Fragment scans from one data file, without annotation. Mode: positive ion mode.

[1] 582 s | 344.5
- ++++ (>70%): 325.1	327.0	326.1	328.1	228.0
- +++ (30-70%): 175.0	147.0	310.1	213.0	334.4	210.9	129.0	335.4
- ++ (10-30%): 157.0	256.1	272.0	214.0	254.1	212.0	336.2	270.2	299.0	225.9	130.1	309.1	255.0	217.0	117.9	227.0	197.0	232.1	284.0	232.8	245.0	246.0	301.2

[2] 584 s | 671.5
- ++++ (>70%): 653.2	509.1	324.9	652.1
- +++ (30-70%): 654.1
- ++ (10-30%): 329.0	347.0	510.1	539.0	486.4	555.2	365.0	655.3	627.0	325.9	328.0	554.1	543.0	553.1	557.2	559.0	556.2	542.1	661.5	525.0	458.2	660.7	426.1	626.1
- + (<10%): 540.1	571.3	635.1	487.0	440.2	508.0	507.1

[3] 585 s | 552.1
- ++++ (>70%): 209.9	534.2	533.2
- +++ (30-70%): 535.2	208.9	207.9
- ++ (10-30%): 365.0	435.2	529.1	438.2	298.2	542.5	371.0	508.2	541.8	405.0	436.2	515.1	536.2	516.0	420.1	422.9	437.1	421.0	439.0	507.2	434.2	431.1	419.2	244.0	387.0	389.1	424.1
- + (<10%): 404.1	422.0	432.0

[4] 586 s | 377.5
- ++++ (>70%): 359.1	243.0
- +++ (30-70%): 358.1	360.1
- ++ (10-30%): 229.9	228.9	244.9	261.1	367.8	262.1	345.1	214.0
- + (<10%): 244.1	147.0	341.2	333.1	197.0	259.1	245.9	258.0	263.1	129.0	367.0	332.1	148.0	247.0	247.9	216.0	231.1	260.0	130.0	228.0	361.2	227.0	211.0	315.1

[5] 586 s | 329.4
- ++++ (>70%): 311.1	136.0	312.0
- +++ (30-70%): 166.9	310.0	196.9
- ++ (10-30%): 320.6	214.0	210.9	216.9	215.0	185.0	319.7	239.9	212.9	212.0	284.2	229.1	116.0	199.0
- + (<10%): 118.0	283.0	285.1	148.0	269.0	258.1	175.1	239.0	313.1	169.0	230.1	259.0	255.1	223.1	300.0	132.1

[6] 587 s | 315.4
- ++++ (>70%): 296.0	297.0	298.1
- ++ (10-30%): 196.1	306.8	305.7	217.0	203.0	269.0	213.0	134.9	280.1	129.0	299.1	215.1	270.1	255.0	197.0	306.2	254.0
- + (<10%): 184.8	272.1	146.9	226.0	225.0	271.0	226.9	199.1	256.8	286.3	267.0	194.8	130.0	229.0	258.3	169.0

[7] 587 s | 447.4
- ++++ (>70%): 429.1	428.2
- +++ (30-70%): 430.1
- ++ (10-30%): 438.4	316.1	431.0	204.9	267.0	333.1	300.0	315.0	301.0	411.1	187.0	263.0	437.7	403.1	331.0	243.1	330.0	329.0	318.0
- + (<10%): 402.0	412.1	357.0	386.9	314.1	410.1	437.2	334.1	234.0	246.1	242.1	341.2	230.1	247.0

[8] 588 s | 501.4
- ++++ (>70%): 483.2	482.2	484.2
- +++ (30-70%): 365.0	491.5	485.1
- ++ (10-30%): 158.9	369.1	371.0	288.2	385.1	387.1	492.4	381.0	373.1	321.1	370.2	383.0	355.1	345.2	372.0	389.2	272.1	457.0	386.1	456.2	388.1	353.1	465.2	466.1	260.1	440.3	402.0
- + (<10%): 384.0	382.1	493.3

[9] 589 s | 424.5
- ++++ (>70%): 405.1	406.0	407.0
- +++ (30-70%): 236.9	294.1	295.0
- ++ (10-30%): 266.0	277.0	365.0	310.0	213.0	414.5	264.9	312.1	387.1	229.0	258.0	379.0	408.1	306.0	215.0	326.2	243.0	381.0	378.0	308.0	282.1	415.2	293.0
- + (<10%): 380.1	307.0	243.9	415.7	389.0	242.1	210.9

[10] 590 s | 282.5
- ++++ (>70%): 265.0	150.9
- +++ (30-70%): 264.0	191.9	136.0	265.9	263.0	236.0	182.0
- ++ (10-30%): 169.0	273.1	272.5	235.0	211.0	239.1	170.0	150.0	237.1	133.9	254.0	192.6	152.1	274.1	183.0
- + (<10%): 195.0	191.0	272.0	154.1	238.0	251.2	207.1	247.0	196.1	123.1	193.1	209.0

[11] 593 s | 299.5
- ++++ (>70%): 281.0
- +++ (30-70%): 136.0	282.0
- ++ (10-30%): 270.9	136.9	210.9	253.9	280.0	290.4	255.0	208.9	289.6	253.0
- + (<10%): 225.0	167.0	170.0	229.1	283.1	271.9	164.0	227.2	268.9	163.0	251.9	152.0	118.1	256.1	238.2	150.9	236.9	291.5	178.9	185.0	168.0	269.7	212.0

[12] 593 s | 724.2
- ++++ (>70%): 705.1	706.3
- +++ (30-70%): 705.6	707.4
- ++ (10-30%): 380.9	680.1	595.3	679.3	592.2	594.3	608.3	688.2	576.1	687.2	509.3	495.2	610.2	561.1	527.1	577.2	604.2
- + (<10%): 609.2	713.7	611.2	618.2	496.1	681.2	542.1	662.3	607.3	596.3	558.1	701.7	591.2	634.3	652.3

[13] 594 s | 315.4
- ++++ (>70%): 297.0	296.0	298.0
- ++ (10-30%): 306.0	196.0	306.9	217.0	270.0	197.0	255.1	203.1	213.0	185.0	225.0	254.0	280.1
- + (<10%): 272.1	214.8	305.1	299.1	134.9	226.1	199.1	268.9	129.1	183.9	147.0	169.0	151.1	136.0	243.0	200.9	227.1	195.1	175.1	307.6

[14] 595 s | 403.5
- ++++ (>70%): 385.1	386.1
- +++ (30-70%): 288.1	384.1
- ++ (10-30%): 274.1	175.0	272.0	285.1	271.0	394.3	270.0	367.1	136.0	289.0	387.2	393.3	368.2	157.0	286.0	358.1
- + (<10%): 290.0	256.0	276.1	247.1	246.0	359.0	257.0	129.0	305.0	359.9	166.0	275.1	204.1	287.1	203.0	242.0

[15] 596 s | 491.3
- ++++ (>70%): 472.2
- +++ (30-70%): 473.1	147.9
- ++ (10-30%): 347.0	263.0	373.2	474.1	481.5	375.1	482.3
- + (<10%): 455.2	359.0	374.1	344.0	262.1	362.0	454.1	446.2	480.8	325.0	343.0	371.2	360.0	361.0	166.1	276.0	425.6	475.1	263.9	363.0	229.1	230.1	277.1	326.1	358.1	376.2

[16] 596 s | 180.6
- ++++ (>70%): 161.9
- +++ (30-70%): 163.0
- ++ (10-30%): 112.0	135.9	137.9	134.0	151.9	153.1
- + (<10%): 124.9	137.1	85.9	150.1	121.0	164.0	110.0	94.9	70.0	135.0	119.9	154.0	156.7	72.1	147.0

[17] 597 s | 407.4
- ++++ (>70%): 389.1	289.1
- +++ (30-70%): 226.9	388.1	390.1	288.1	213.0
- ++ (10-30%): 398.0	398.9	242.0	346.8	371.1	279.0	276.0	290.1	293.9	397.2	372.1	266.1	203.0	129.1	248.0
- + (<10%): 323.0	260.1	316.9	391.2	335.1	287.0	225.9	363.0	308.2	275.0	317.9	278.0	347.9	362.2

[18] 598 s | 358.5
- ++++ (>70%): 340.0	146.9	339.0
- +++ (30-70%): 227.1	341.0	348.4	228.1	129.0	242.0	342.1	210.9	270.0	178.0
- ++ (10-30%): 349.2	229.1	226.1	130.0	313.0	175.0	183.1	246.1	286.0	231.0	244.9	225.1	312.0	157.1	298.1	240.0	323.2	260.1	244.0	213.1	253.2	254.2	268.0

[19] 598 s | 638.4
- ++++ (>70%): 324.9
- +++ (30-70%): 620.1	619.1	325.9
- ++ (10-30%): 621.2	486.6	622.2	487.6
- + (<10%): 510.1	508.2	520.2	506.1	628.3	594.2	593.2	575.2	524.0	507.2	271.0	526.2	288.5	527.1	472.0	475.2	491.2	296.1	474.2	629.2	295.0	509.1	488.1	602.1	595.1	627.7	522.2	525.2

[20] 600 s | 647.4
- ++++ (>70%): 629.2	628.1
- +++ (30-70%): 527.0	630.2	304.0	304.9
- ++ (10-30%): 515.2	530.3	528.1	338.3	441.1	518.1	529.2	500.1	636.7	602.1	475.8	532.3	588.3	611.3	514.2	365.0	499.1	516.1	418.2	631.1	637.5	591.4	531.2	612.2	442.1	467.0
- + (<10%): 513.2	394.4	533.4	482.0

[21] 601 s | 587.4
- ++++ (>70%): 569.2	568.2
- +++ (30-70%): 570.1
- ++ (10-30%): 571.3	578.0	472.2	365.1	455.1	359.1	551.1	527.1	471.1	542.3	244.0	456.1	407.0	511.2	458.1	528.2	467.1	439.1	358.0	360.0	473.1	440.1	454.1
- + (<10%): 245.0	474.0	470.2	385.0	342.1	543.3	438.1	457.1	469.3	529.2

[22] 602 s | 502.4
- ++++ (>70%): 484.2
- +++ (30-70%): 485.1	483.2	371.1	486.1
- ++ (10-30%): 385.1	370.1	365.0	322.0	288.1	369.1	384.1	355.1	492.7	374.1	382.8	458.2	260.1	372.1	373.1	158.8	381.0	402.2	387.1	386.0	493.3	388.0	345.1	274.1	389.2	356.1	321.1	242.0	457.2	459.1
- + (<10%): 330.7

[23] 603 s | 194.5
- ++++ (>70%): 177.0	167.0
- +++ (30-70%): 186.0	176.0	148.0	153.0	124.9	178.1	149.0	166.0
- ++ (10-30%): 151.1	85.9	123.1	124.0	150.0	184.9	70.0	138.0	109.0	134.1
- + (<10%): 175.0	152.0	98.0	135.9	165.0	132.0	84.1	122.0	135.0	110.0	71.9	108.0	96.1	147.0	139.0	137.1

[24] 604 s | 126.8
- ++++ (>70%): 107.9
- ++ (10-30%): 84.9	108.9

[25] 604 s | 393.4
- ++++ (>70%): 375.1
- +++ (30-70%): 376.1	276.1
- ++ (10-30%): 228.0	374.1	384.8	245.8	384.1	134.0	357.1	323.1	348.0	261.9	322.1	265.0	275.1	244.9	383.4	350.0	328.3	358.0	337.2	246.9	229.0
- + (<10%): 385.3	263.0	280.1	281.0	226.9	377.1	287.0	129.0	293.9	332.9	349.1	244.0

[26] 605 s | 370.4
- ++++ (>70%): 352.1	351.1
- +++ (30-70%): 189.9	254.1	353.0	147.0	325.0
- ++ (10-30%): 360.9	361.9	326.1	354.1	241.0	240.0	237.0	238.1	156.0	360.2	239.0	256.0	130.1	251.0	234.9	324.0	255.1	280.1	327.1	128.9
- + (<10%): 205.1	252.1	312.8	118.1	281.1	329.2	256.9	298.1	332.6

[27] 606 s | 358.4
- ++++ (>70%): 339.1	340.1
- +++ (30-70%): 341.1	147.0	342.1	129.0	270.1	227.0	211.0
- ++ (10-30%): 226.1	312.1	348.8	130.1	286.0	313.1	315.1	242.1	229.1	175.1	349.7	348.1	268.0	245.1	288.1	240.1	321.1	228.1	311.1	324.1	301.2	244.0	298.1
- + (<10%): 157.0	321.9	243.1	269.0

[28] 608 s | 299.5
- ++++ (>70%): 281.0	135.9
- +++ (30-70%): 271.0	282.0	211.0
- ++ (10-30%): 137.0	280.1	254.0	290.0	290.8	209.0	252.9	283.0	225.1
- + (<10%): 170.0	151.0	255.1	178.9	166.9	238.0	239.0	229.0	289.2	272.0	227.0	185.9	255.9	252.0	241.1	168.0	209.9	118.0	168.9	152.0	203.0	162.9

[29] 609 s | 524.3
- ++++ (>70%): 182.0
- +++ (30-70%): 506.2	505.1	507.1
- ++ (10-30%): 392.0	434.0	165.0	487.2	352.9	514.7	513.9
- + (<10%): 392.9	488.0	508.1	410.1	377.1	395.1	358.1	263.0	481.1	480.1	391.1	409.1	479.1	407.0	394.0	378.0	463.0	343.9	396.1	365.0	343.0	359.1	515.4	397.1	403.0

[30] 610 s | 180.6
- ++++ (>70%): 162.0
- +++ (30-70%): 163.0
- ++ (10-30%): 111.9	85.9	135.9	133.9	138.1
- + (<10%): 153.1	72.0	136.9	147.1	151.9	156.9	121.0	135.0	110.1	132.0	94.0	129.0	111.0	150.0	171.2	94.9

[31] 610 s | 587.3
- ++++ (>70%): 569.1	568.2
- +++ (30-70%): 570.1
- ++ (10-30%): 527.1	542.2	511.2	439.2	471.1	456.1	458.2	472.1	576.7	551.2	455.2	578.1	473.2	528.1
- + (<10%): 543.1	358.1	359.0	454.1	360.2	469.2	229.0	459.3	440.1	467.2	245.1	341.1	577.4	342.1	571.2	524.2	457.2	410.2	512.2

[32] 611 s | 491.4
- ++++ (>70%): 472.0	473.1
- +++ (30-70%): 148.0	263.0	346.9
- ++ (10-30%): 474.1	373.1	481.2	359.0	374.1	262.0	455.1	447.1	362.1
- + (<10%): 375.1	343.1	482.8	482.0	344.1	360.1	276.0	371.0	385.0	446.1	376.1	244.1	454.2	358.0	166.1	245.1	377.2	357.0	363.2	229.1	264.1	277.0

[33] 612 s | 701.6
- ++++ (>70%): 683.1	684.2
- +++ (30-70%): 527.1	682.2	569.1
- ++ (10-30%): 685.3	572.1	554.2	359.0	472.2	555.2	570.1	585.4	528.2	656.2	573.2	587.3	658.1	456.1	583.2	691.0	665.3	553.3	627.4	657.1	586.4	584.2	571.1	521.0
- + (<10%): 666.2	474.2	473.2	486.0	443.1	454.1	458.2

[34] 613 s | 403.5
- ++++ (>70%): 385.1
- +++ (30-70%): 386.1	288.1
- ++ (10-30%): 384.1	272.0	289.1	274.1	175.0	269.9	394.5	286.1	387.1	271.0	136.1	367.1	393.7	285.1	393.2	223.0	368.1	359.1
- + (<10%): 290.1	256.0	246.0	276.1	156.9	246.9	166.0	129.0	202.9	287.1	275.0	241.0	244.0	257.0	358.0

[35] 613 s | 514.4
- ++++ (>70%): 496.2	497.2
- +++ (30-70%): 495.2	382.9	400.2
- ++ (10-30%): 504.9	366.0	367.1	498.3	322.9	385.1	382.1	384.0	285.0	503.9	398.2	401.1	416.2	268.0	387.1	364.9	397.2	399.2	286.0	301.1	425.0	453.8	381.0	253.1
- + (<10%): 244.0	478.2	368.1	505.9	469.1	349.0	333.0

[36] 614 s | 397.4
- ++++ (>70%): 380.1	379.0
- +++ (30-70%): 378.1	251.1
- ++ (10-30%): 268.0	269.1	387.9	284.0	381.2	388.7	283.0	285.1	267.0	308.1	387.2	229.1	352.1	266.0	354.2	353.1	211.0
- + (<10%): 299.0	265.1	280.0	361.2	281.0	307.0	187.1	362.1	350.1	156.0	270.0	298.0	231.0	336.0	367.9

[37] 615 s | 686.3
- ++++ (>70%): 668.2	667.2
- +++ (30-70%): 669.2	515.2
- ++ (10-30%): 484.0	344.0	554.2	641.3	568.2	642.2	670.3	556.2	571.1	539.1	553.2	457.2	343.0	651.2	471.2	675.8	572.1	434.0	570.2	676.5	472.3	569.1	649.2	470.1	650.1
- + (<10%): 524.2	557.1	554.9	643.2	459.1	324.9	520.2

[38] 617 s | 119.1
- ++++ (>70%): 72.0
- ++ (10-30%): 73.0	59.0
- + (<10%): 57.9	74.1

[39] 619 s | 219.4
- ++++ (>70%): 201.0
- ++ (10-30%): 200.0	172.9	129.0	201.9	132.0	89.9
- + (<10%): 147.9	175.0	86.1	72.1	173.9	190.9

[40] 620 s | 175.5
- ++++ (>70%): 157.0	158.0
- +++ (30-70%): 60.0	116.0
- ++ (10-30%): 130.0	158.9
- + (<10%): 72.0	129.0	114.0

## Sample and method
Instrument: LTQ FT
Preparation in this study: Direct infusion of bacterial extracts or nanoDESI-MS/MS sampling from agar cultures on LTQ FT instrument.
Run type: medium control
Method: nanoDESI-MS/MS direct sampling
Medium: ISP2 agar
Title: Molecular networking as a dereplication strategy -Figure 4
Accession: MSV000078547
